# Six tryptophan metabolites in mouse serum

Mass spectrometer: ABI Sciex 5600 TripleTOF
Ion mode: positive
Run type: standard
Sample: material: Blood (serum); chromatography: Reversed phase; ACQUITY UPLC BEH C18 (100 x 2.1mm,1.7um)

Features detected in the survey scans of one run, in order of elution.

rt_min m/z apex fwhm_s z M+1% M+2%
0.20 393.2960 1.3e2 24 - - -
0.20 409.2815 7.9e1 19 - - -
0.28 329.1574 1.6e2 12 - - -
0.28 291.8594 1.3e2 40 - - -
0.28 211.0941 9.8e1 62 - - -
0.28 177.0884 9.3e1 19 - - -
0.28 345.1882 9.2e1 12 - - -
0.28 248.8613 7.8e1 24 - - -
0.28 187.9595 6.5e1 19 - - -
0.28 223.9067 6.5e1 21 - - -
0.28 183.9318 6.2e1 14 - - -
0.32 115.9379 1.5e2 17 - - -
0.32 259.8888 9.7e1 36 - - -
0.32 304.8926 9.5e1 21 - - -
0.32 260.8876 7.3e1 26 - - -
0.40 139.9848 7.8e1 38 - - -
0.40 139.0750 4.2e1 17 - - -
0.44 288.9202 5.8e1 14 - - -
0.48 330.8458 1.5e2 12 - - -
0.48 277.8655 1.2e2 21 - - -
0.48 313.9048 1.1e2 33 - - -
0.48 253.8356 1.1e2 48 - - -
0.48 223.0623 1.0e2 31 - - -
0.48 286.8323 9.6e1 31 - - -
0.48 301.8542 9.2e1 17 - - -
0.48 174.9542 8.7e1 26 - - -
0.48 415.2304 8.1e1 21 - - -
0.48 151.1109 7.9e1 29 - - -
0.48 226.9088 7.4e1 19 - - -
0.48 271.2625 7.2e1 24 - - -
0.48 228.0851 6.5e1 19 - - -
0.48 216.1289 6.4e1 33 - - -
0.48 132.9640 5.0e1 24 - - -
0.48 171.0997 4.7e1 14 - - -
0.48 153.1292 4.4e1 14 - - -
0.48 229.1034 4.4e1 17 - - -
0.52 249.1847 1.1e2 62 - - -
0.52 161.9702 9.9e1 31 - - -
0.52 189.9600 7.4e1 31 - - -
0.52 53.9388 6.5e1 24 - - -
